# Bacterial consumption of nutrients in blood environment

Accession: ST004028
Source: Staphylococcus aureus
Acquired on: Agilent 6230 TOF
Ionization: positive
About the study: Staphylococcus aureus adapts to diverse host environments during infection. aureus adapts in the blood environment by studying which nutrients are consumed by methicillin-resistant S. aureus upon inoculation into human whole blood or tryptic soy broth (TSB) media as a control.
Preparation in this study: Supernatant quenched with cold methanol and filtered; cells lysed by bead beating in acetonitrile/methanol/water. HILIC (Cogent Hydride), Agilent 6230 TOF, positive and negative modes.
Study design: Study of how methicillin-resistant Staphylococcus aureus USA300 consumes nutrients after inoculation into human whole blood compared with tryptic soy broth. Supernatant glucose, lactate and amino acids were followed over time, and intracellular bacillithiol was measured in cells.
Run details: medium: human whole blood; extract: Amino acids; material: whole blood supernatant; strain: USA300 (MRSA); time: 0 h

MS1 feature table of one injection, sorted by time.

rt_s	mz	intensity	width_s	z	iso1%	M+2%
264	369.265	1.0e4	15	-	-	-
265	245.100	3.2e4	8	-	-	-
265	820.531	2.6e4	34	1	55	-
265	522.208	1.8e4	13	-	-	-
265	318.190	1.3e4	11	-	-	-
265	800.431	1.2e4	32	-	-	-
265	756.412	1.1e4	80	-	-	-
265	1048.639	1.0e4	7	1	68	-
265	439.385	9.3e3	110	-	-	-
266	308.110	1.8e4	9	-	-	-
266	670.260	1.2e4	11	-	-	-
266	1024.638	1.2e4	8	1	63	-
266	862.516	9.6e3	31	-	-	-
266	325.130	9.6e3	4	-	-	-
266	342.267	8.1e3	9	-	-	-
266	268.092	7.7e3	5	-	-	-
267	841.610	1.2e4	28	1	60	-
267	864.525	8.9e3	34	-	-	-
267	283.057	8.3e3	6	-	-	-
267	793.056	8.0e3	22	-	-	-
268	82.034	3.4e4	93	-	-	-
268	794.587	3.0e4	63	-	-	-
268	766.565	2.3e4	41	1	56	-
268	520.342	1.7e4	71	-	-	-
268	141.090	9.2e3	62	-	-	-
268	660.330	9.0e3	34	-	-	-
268	318.234	8.1e3	10	-	-	-
269	778.538	2.4e4	32	1	57	-
269	766.438	1.2e4	29	1	55	-
269	525.285	1.1e4	14	-	-	-
270	865.525	1.4e4	44	1	58	-
270	212.148	1.1e4	116	-	-	-
271	659.329	3.6e4	37	-	-	-
271	330.064	2.0e4	8	-	-	-
271	822.542	1.7e4	42	1	47	-
271	795.588	1.6e4	58	-	-	-
271	658.510	1.2e4	200	-	-	-
271	816.599	1.1e4	50	-	-	-
272	673.309	2.1e4	49	1	43	-
272	300.208	1.2e4	88	-	-	-
